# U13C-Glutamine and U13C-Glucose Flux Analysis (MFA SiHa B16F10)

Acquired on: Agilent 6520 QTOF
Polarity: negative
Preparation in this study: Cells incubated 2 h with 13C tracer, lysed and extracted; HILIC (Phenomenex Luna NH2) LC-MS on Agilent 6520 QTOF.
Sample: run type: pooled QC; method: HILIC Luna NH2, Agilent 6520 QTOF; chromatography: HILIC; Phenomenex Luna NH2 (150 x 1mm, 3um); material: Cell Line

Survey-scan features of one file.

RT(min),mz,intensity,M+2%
0.98,194.911,6.4e3,-
1.37,194.908,4.4e3,-
1.93,325.025,4.1e3,-
1.97,249.039,4.6e3,-
2.22,186.974,6.7e3,-
2.25,473.219,1.5e4,-
2.27,157.123,7.9e3,-
2.28,205.160,1.1e4,-
2.30,242.176,1.1e4,-
2.30,343.172,4.3e3,-
2.33,445.187,2.3e4,-
2.38,446.192,7.0e3,-
2.42,223.048,5.9e3,-
2.42,389.313,4.2e3,-
2.45,336.327,7.9e3,-
2.45,599.233,4.4e3,-
2.48,701.590,4.6e3,-
2.50,641.572,6.8e3,24
2.52,405.156,1.6e4,13
2.52,239.060,6.6e3,-
2.52,223.040,6.4e3,-
2.52,165.041,5.1e3,-
2.52,313.079,4.5e3,-
2.53,211.080,9.7e3,-
2.53,93.035,5.0e3,-
2.53,331.267,4.1e3,-
2.55,271.101,1.3e4,9
2.55,955.972,1.2e4,33
2.55,996.011,1.0e4,-
2.55,966.000,8.5e3,-
2.57,233.155,5.6e3,-
2.58,391.289,1.0e4,-
2.60,552.336,5.1e3,-
2.62,554.347,3.8e4,-
2.62,580.363,1.9e4,-
2.62,264.162,9.5e3,-
2.63,556.334,8.5e3,23
2.63,217.036,6.0e3,-
2.63,566.361,4.7e3,-
2.65,582.377,3.3e4,-
2.65,223.050,5.9e3,-
2.65,569.362,4.3e3,-
2.65,118.041,4.2e3,-
2.65,134.048,4.0e3,-
2.67,568.364,5.3e3,-
2.68,584.366,7.6e3,13
2.68,480.312,4.4e3,-
2.73,289.058,7.7e3,-
2.75,388.157,2.1e4,5
2.82,477.326,4.1e3,16
2.87,217.034,7.2e3,-
2.90,283.030,8.6e3,-
2.92,215.033,1.9e4,-
2.93,734.551,5.0e3,-
2.97,221.053,2.2e4,-
2.97,865.502,7.7e3,-
2.98,733.549,1.0e4,-
3.00,867.515,4.2e3,-
3.02,248.973,4.4e3,-
3.03,473.282,1.4e4,9
3.05,421.226,8.9e4,8
3.07,759.564,1.3e4,-
3.07,321.210,4.5e3,-
3.08,337.205,5.4e3,-
3.12,307.195,4.5e3,-
3.13,465.304,3.6e4,12
3.15,293.179,1.6e4,-
3.17,819.518,2.2e4,-
3.18,464.301,7.7e3,-
3.18,500.278,6.3e3,-
3.18,462.299,5.3e3,-
3.18,793.502,4.4e3,-
3.18,743.487,4.3e3,-
3.20,353.200,6.0e3,-
3.22,309.174,9.7e3,-
3.22,436.281,9.2e3,9
3.23,480.308,1.1e4,11
3.23,279.163,6.2e3,-
3.23,479.296,4.4e3,-
3.27,339.199,1.6e4,-
3.27,452.277,5.7e3,-
3.27,795.516,5.6e3,-
3.27,450.262,4.3e3,-
3.28,265.148,3.7e4,7
3.28,478.293,1.4e4,-
3.30,798.536,6.0e3,-
3.33,325.184,4.5e4,-
3.33,745.502,4.1e4,-
3.33,771.518,2.4e4,-
3.38,797.533,1.2e4,-
3.38,759.525,7.4e3,-
3.40,311.168,3.7e4,-
3.47,297.153,1.5e4,-
3.47,237.116,4.8e3,-
3.52,773.534,1.7e5,16
3.52,761.579,3.1e4,-
3.52,762.570,1.8e4,-
3.53,799.548,1.5e4,-
3.55,616.469,5.0e3,-
3.58,719.486,1.3e4,-
3.60,722.502,4.2e3,-
3.63,209.085,1.5e4,-
3.65,789.548,4.5e3,-
3.68,271.099,6.1e3,-
3.72,832.650,4.9e3,-
3.73,327.234,1.2e4,-
3.73,788.546,8.9e3,-
3.75,309.280,5.3e3,-
3.75,328.236,4.5e3,-
3.77,366.109,1.4e4,-
3.77,305.248,4.9e3,-
3.78,329.248,6.9e3,-
3.82,736.508,4.9e3,-
3.82,311.293,4.2e3,-
3.83,469.346,1.1e4,-
3.83,463.327,1.0e4,26
3.83,303.232,7.4e3,-
3.83,762.547,6.1e3,-
3.85,283.264,2.1e5,3
3.85,747.518,8.0e4,-
3.85,750.528,2.1e4,31
3.85,753.538,1.7e4,34
3.85,379.246,7.8e3,-
3.85,461.310,4.3e3,-
3.87,281.248,7.8e4,-
3.87,776.548,1.6e4,-
3.87,779.554,5.5e3,-
3.87,461.312,4.3e3,-
3.87,212.087,4.2e3,-
3.90,269.248,8.7e3,-
3.90,283.161,6.5e3,-
3.92,279.233,8.7e3,-
3.92,801.561,7.7e3,-
3.92,777.551,7.4e3,-
3.93,367.105,5.5e4,-
3.93,749.525,1.4e4,-
3.95,187.007,1.2e4,-
3.95,721.500,7.2e3,-
3.97,467.324,8.6e3,-
3.97,351.220,8.1e3,-
3.97,802.565,4.8e3,-
3.98,255.233,2.6e5,3
3.98,317.173,1.6e4,-
3.98,132.092,4.4e3,-
4.00,61.022,1.4e4,-
4.00,441.315,1.1e4,9
4.00,370.127,5.1e3,-
4.03,253.217,2.2e4,-
4.03,435.296,9.9e3,23
4.03,241.217,9.4e3,-
4.03,71.015,4.8e3,-
4.05,316.170,2.0e5,-
4.05,374.136,1.5e4,-
4.05,368.115,1.3e4,-
4.05,297.244,6.1e3,-
4.07,312.163,1.4e4,-
4.10,373.125,9.9e4,-
4.10,289.052,8.5e3,-
4.12,379.145,4.7e4,-
4.12,372.128,3.0e4,-
4.12,311.154,2.5e4,-
4.12,559.208,8.8e3,-
4.12,304.051,6.6e3,-
4.13,130.088,6.0e5,-
4.13,369.120,2.6e4,-
4.13,762.520,8.3e3,-
4.15,118.041,1.7e4,-
4.15,553.189,8.2e3,-
4.15,105.038,6.4e3,-
4.15,318.176,5.2e3,-
4.17,310.150,1.7e5,-
4.17,315.167,1.2e4,-
4.17,217.035,6.2e3,-
4.17,239.122,4.1e3,-
4.18,185.076,1.0e5,-
4.18,181.071,5.3e4,-
4.18,131.090,4.3e4,-
4.18,375.140,3.0e4,-
4.18,119.036,2.5e4,-
4.18,227.202,1.8e4,-
4.18,378.147,1.7e4,-
4.18,184.073,6.8e3,-
4.18,101.025,5.2e3,-
4.20,179.056,1.2e5,-
4.20,92.035,3.1e4,-
4.20,187.090,6.1e3,-
4.20,371.133,5.7e3,-
4.22,167.065,1.2e4,-
4.22,149.053,8.5e3,-
4.22,381.158,4.4e3,-
4.22,484.230,4.2e3,-
4.25,123.049,1.7e4,-
4.25,113.025,1.1e4,-
4.27,89.027,2.6e4,-
4.27,161.045,1.2e4,-
4.27,509.288,1.1e4,-
4.27,342.159,9.1e3,10
4.27,353.049,7.2e3,-
4.27,298.148,7.0e3,-
4.27,143.035,5.9e3,-
